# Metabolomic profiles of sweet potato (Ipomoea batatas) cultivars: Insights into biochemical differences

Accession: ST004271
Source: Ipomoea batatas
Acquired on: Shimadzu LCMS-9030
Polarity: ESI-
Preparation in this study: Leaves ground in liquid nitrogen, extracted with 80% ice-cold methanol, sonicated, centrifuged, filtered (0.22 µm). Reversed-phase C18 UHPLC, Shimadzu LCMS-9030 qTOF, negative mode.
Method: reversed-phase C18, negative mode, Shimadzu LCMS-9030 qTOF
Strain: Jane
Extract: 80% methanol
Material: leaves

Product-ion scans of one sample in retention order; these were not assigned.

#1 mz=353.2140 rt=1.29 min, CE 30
data = [(191.056,1.00),(179.035,0.35),(173.046,0.04),(161.025,0.04),(135.125,0.02),(135.110,0.02),(135.045,0.91),(134.037,0.08),(133.028,0.02),(127.039,0.02),(111.045,0.02),(107.049,0.02)]

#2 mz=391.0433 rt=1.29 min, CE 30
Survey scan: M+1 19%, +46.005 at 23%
data = [(216.989,1.00)]

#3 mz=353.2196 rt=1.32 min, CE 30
data = [(191.056,1.00),(179.035,0.35),(173.046,0.03),(161.024,0.04),(135.045,0.81),(134.037,0.09),(133.028,0.02),(127.040,0.03),(111.045,0.03)]

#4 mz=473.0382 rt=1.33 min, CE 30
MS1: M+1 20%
data = [(375.068,0.42),(191.056,1.00),(179.034,0.67),(173.044,0.37),(135.044,0.44)]

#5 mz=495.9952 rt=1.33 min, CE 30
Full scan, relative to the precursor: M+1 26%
data = [(233.962,1.00)]

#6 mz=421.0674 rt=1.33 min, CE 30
data = [(397.236,0.05),(375.069,0.89),(259.032,0.10),(201.016,1.00),(179.034,0.51),(157.026,0.18),(135.044,0.11)]

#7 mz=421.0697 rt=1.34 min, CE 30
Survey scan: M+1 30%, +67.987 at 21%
data = [(375.069,1.00),(201.017,0.75),(179.036,0.24),(161.023,0.11),(135.047,0.08)]

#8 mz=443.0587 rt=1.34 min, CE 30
data = [(375.071,1.00),(201.016,0.57),(191.057,0.64),(179.036,0.52)]

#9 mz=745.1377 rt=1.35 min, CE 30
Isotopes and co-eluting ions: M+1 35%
data = [(391.045,1.00),(375.067,0.34),(131.149,0.07)]

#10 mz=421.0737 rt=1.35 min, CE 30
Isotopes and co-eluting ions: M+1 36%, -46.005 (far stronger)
data = [(375.071,0.90),(201.017,1.00),(179.036,0.30),(173.047,0.06),(135.046,0.13)]

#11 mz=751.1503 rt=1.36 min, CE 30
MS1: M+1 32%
data = [(375.070,1.00)]

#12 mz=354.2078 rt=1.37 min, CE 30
data = [(192.060,0.74),(191.056,1.00),(180.038,0.32),(179.035,0.22),(162.029,0.02),(161.026,0.02),(136.048,0.69),(135.044,0.74),(134.036,0.14),(127.040,0.04),(111.045,0.06)]

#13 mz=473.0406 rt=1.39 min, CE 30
data = [(375.068,0.52),(191.055,1.00),(179.035,0.45)]

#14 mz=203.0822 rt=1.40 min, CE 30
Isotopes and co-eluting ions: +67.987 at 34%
data = [(116.050,1.00)]

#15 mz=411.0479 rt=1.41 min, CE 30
data = [(375.072,1.00),(201.019,0.80),(179.034,0.75),(157.024,0.35)]

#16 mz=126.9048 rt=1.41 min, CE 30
data = [(126.905,1.00)]

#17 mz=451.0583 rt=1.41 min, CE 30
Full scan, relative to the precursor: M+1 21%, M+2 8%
data = [(191.056,1.00),(179.035,0.86),(135.043,0.37)]

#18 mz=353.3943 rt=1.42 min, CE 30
data = [(191.151,0.03),(191.139,0.03),(191.056,1.00),(179.035,0.30),(173.045,0.05),(161.025,0.04),(135.123,0.03),(135.113,0.02),(135.045,0.89),(134.037,0.14),(127.040,0.05),(111.045,0.03)]

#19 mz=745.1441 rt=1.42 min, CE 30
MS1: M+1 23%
data = [(391.044,1.00),(375.068,0.23),(257.960,0.04),(216.990,0.10),(179.035,0.15)]

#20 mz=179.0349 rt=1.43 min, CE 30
data = [(135.044,1.00)]

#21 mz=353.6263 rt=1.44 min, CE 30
data = [(192.059,0.67),(191.056,1.00),(180.038,0.40),(179.035,0.23),(173.045,0.09),(136.048,0.69),(135.045,0.93),(134.037,0.14),(111.045,0.05)]

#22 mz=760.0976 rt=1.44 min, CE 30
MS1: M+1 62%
data = [(408.018,0.46),(407.007,1.00)]

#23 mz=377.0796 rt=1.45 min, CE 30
data = [(203.023,1.00)]

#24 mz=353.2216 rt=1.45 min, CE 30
data = [(191.139,0.03),(191.056,1.00),(179.035,0.33),(173.045,0.03),(161.024,0.05),(135.118,0.02),(135.045,0.83),(134.037,0.10),(127.040,0.03),(111.044,0.02),(107.049,0.02)]

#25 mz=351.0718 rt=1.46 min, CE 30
data = [(133.029,1.00)]

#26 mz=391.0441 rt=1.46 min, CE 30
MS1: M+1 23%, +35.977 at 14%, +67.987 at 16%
data = [(216.989,1.00),(179.036,0.42),(173.001,0.22),(135.044,0.37),(134.036,0.28)]

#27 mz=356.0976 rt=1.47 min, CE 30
data = [(136.047,0.92),(135.044,1.00)]

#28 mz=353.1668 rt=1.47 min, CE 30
data = [(191.140,0.03),(191.056,1.00),(179.035,0.33),(173.046,0.03),(161.024,0.04),(155.035,0.02),(135.111,0.02),(135.045,0.89),(134.037,0.09),(127.040,0.03),(111.045,0.03)]

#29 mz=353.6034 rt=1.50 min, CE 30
data = [(192.060,0.87),(191.056,1.00),(180.038,0.33),(179.036,0.31),(155.033,0.06),(136.049,0.63),(136.002,0.04),(135.045,0.93),(134.039,0.08),(109.028,0.03)]

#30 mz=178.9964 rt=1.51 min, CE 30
data = [(134.037,1.00)]

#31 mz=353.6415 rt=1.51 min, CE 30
data = [(192.059,0.74),(191.056,1.00),(180.038,0.42),(179.035,0.30),(174.048,0.04),(173.044,0.06),(162.027,0.03),(136.048,0.70),(135.044,0.77),(134.036,0.08),(127.040,0.03),(111.045,0.03),(108.053,0.03)]

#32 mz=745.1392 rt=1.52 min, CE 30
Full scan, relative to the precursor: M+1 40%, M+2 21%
data = [(745.139,0.06),(523.295,0.05),(391.044,1.00),(375.070,0.17),(353.090,0.09)]

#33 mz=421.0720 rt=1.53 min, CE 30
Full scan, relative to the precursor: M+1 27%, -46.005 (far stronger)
data = [(375.069,1.00),(259.031,0.10),(201.017,0.94),(179.035,0.57),(157.027,0.09),(135.046,0.18)]

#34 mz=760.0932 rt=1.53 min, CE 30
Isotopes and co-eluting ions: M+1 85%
data = [(553.059,0.32),(407.010,1.00),(270.418,0.50)]

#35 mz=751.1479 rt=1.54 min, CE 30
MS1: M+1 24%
data = [(375.071,1.00)]

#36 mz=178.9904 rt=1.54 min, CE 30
data = [(135.044,1.00)]

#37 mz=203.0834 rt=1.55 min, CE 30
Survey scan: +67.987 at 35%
data = [(116.049,1.00)]

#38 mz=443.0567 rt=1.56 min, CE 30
data = [(375.072,1.00),(201.018,0.44),(191.054,0.33),(179.036,0.46),(135.043,0.46)]

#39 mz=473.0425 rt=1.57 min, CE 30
data = [(375.073,0.88),(191.055,0.93),(179.035,1.00)]

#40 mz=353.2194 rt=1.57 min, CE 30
data = [(191.149,0.02),(191.139,0.02),(191.056,1.00),(179.035,0.36),(173.046,0.04),(161.024,0.04),(135.045,0.85),(134.037,0.08),(127.040,0.03)]

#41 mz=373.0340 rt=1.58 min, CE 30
data = [(233.046,0.58),(149.060,1.00)]

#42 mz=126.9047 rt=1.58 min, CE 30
data = [(126.904,1.00)]

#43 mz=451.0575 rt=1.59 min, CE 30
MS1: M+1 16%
data = [(191.056,1.00),(179.035,0.37),(135.042,0.26)]

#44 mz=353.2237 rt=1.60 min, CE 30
data = [(191.143,0.03),(191.056,1.00),(179.035,0.34),(173.046,0.02),(161.023,0.04),(135.113,0.04),(135.045,0.82),(134.037,0.08),(127.039,0.04),(111.045,0.03),(107.050,0.02)]

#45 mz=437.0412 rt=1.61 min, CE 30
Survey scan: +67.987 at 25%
data = [(216.981,1.00)]

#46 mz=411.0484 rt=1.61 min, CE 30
data = [(375.069,0.69),(201.017,1.00),(191.052,0.29),(179.036,0.63)]

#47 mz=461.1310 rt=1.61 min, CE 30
data = [(167.035,1.00)]

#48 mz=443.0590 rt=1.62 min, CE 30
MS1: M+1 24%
data = [(375.071,1.00),(201.017,0.47),(191.057,0.23),(179.035,0.33),(135.047,0.21)]

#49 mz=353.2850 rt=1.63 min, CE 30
data = [(191.143,0.04),(191.056,1.00),(179.034,0.32),(173.045,0.03),(171.030,0.02),(161.024,0.06),(135.045,0.85),(134.037,0.11),(127.040,0.05),(111.045,0.03),(107.050,0.03)]

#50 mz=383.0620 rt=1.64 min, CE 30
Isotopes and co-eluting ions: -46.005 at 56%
data = [(149.060,1.00)]

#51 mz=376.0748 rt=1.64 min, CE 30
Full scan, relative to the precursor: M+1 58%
data = [(202.022,1.00),(201.016,0.96)]

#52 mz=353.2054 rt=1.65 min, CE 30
data = [(191.056,1.00),(179.035,0.37),(173.045,0.05),(161.024,0.04),(155.034,0.02),(135.045,0.87),(134.037,0.09),(127.040,0.04),(107.049,0.03)]

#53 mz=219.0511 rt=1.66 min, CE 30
data = [(111.009,1.00)]

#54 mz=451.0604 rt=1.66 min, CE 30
data = [(191.057,1.00),(150.595,0.29)]

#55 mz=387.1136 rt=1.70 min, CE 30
data = [(161.002,1.00)]

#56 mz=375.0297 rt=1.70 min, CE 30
data = [(201.017,1.00),(179.035,0.36),(157.027,0.20),(149.061,0.31),(135.043,0.28),(134.037,0.24)]

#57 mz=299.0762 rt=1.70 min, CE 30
data = [(137.024,1.00)]

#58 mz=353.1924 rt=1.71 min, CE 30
data = [(191.132,0.03),(191.056,1.00),(179.035,0.37),(173.046,0.05),(161.023,0.05),(155.036,0.02),(135.045,0.94),(134.037,0.06),(127.039,0.04)]

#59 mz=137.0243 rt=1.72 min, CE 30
data = [(136.018,1.00)]

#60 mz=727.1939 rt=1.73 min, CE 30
data = [(175.024,1.00)]

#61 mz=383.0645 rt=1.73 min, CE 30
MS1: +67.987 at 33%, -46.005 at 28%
data = [(233.049,0.72),(149.060,1.00)]

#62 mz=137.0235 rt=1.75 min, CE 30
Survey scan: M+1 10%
data = [(108.021,1.00)]

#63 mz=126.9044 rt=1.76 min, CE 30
data = [(126.906,1.00)]

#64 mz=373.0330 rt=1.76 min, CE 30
data = [(219.031,1.00)]

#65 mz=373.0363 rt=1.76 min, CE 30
data = [(233.103,0.86),(149.060,1.00)]

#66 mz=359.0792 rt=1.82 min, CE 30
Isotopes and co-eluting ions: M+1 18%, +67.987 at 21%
data = [(242.059,1.00)]

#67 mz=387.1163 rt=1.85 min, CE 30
data = [(113.023,1.00)]

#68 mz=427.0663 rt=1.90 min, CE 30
data = [(135.045,1.00)]

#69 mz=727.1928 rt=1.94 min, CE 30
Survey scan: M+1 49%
data = [(145.052,1.00)]

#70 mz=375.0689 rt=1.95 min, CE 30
data = [(179.035,1.00)]

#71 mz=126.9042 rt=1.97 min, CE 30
data = [(126.904,1.00)]

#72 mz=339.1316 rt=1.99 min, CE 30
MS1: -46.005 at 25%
data = [(177.020,1.00)]

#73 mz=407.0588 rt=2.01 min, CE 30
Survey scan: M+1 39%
data = [(241.006,1.00),(177.020,0.81)]

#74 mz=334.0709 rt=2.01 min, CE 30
data = [(153.970,1.00)]

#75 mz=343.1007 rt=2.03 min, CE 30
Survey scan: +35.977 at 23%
data = [(135.045,1.00)]

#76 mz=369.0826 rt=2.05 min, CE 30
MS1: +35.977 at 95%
data = [(207.051,1.00)]

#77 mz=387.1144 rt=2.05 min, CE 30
data = [(135.047,1.00)]

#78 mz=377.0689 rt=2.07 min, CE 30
data = [(179.037,1.00)]

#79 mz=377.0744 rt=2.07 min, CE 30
data = [(179.034,0.32),(177.020,0.74),(135.044,1.00)]

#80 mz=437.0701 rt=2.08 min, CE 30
data = [(391.066,1.00)]

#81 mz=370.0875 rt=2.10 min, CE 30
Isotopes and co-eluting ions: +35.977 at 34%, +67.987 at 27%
data = [(207.053,1.00)]

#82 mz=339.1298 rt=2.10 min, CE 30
data = [(177.019,1.00),(133.029,0.10),(105.034,0.05)]

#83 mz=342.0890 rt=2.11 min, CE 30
data = [(136.048,0.92),(135.045,1.00)]

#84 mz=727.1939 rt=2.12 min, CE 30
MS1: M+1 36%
data = [(175.024,1.00)]

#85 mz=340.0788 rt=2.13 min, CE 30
data = [(282.534,0.14),(178.023,1.00),(177.019,0.66)]

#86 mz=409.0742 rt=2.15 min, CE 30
data = [(179.034,1.00),(178.027,0.50),(135.046,0.99)]

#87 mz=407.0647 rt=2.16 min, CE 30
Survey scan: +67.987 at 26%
data = [(359.721,0.24),(177.018,1.00)]

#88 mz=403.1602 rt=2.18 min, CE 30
data = [(293.691,1.00)]

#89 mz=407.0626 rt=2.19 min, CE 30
data = [(241.003,1.00),(177.016,0.69)]

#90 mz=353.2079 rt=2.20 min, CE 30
data = [(231.753,0.03),(191.140,0.02),(191.056,0.61),(179.034,0.44),(173.045,0.51),(137.024,0.09),(135.045,1.00),(134.037,0.09),(111.045,0.05)]

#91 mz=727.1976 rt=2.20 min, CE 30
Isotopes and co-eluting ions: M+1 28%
data = [(175.023,1.00)]
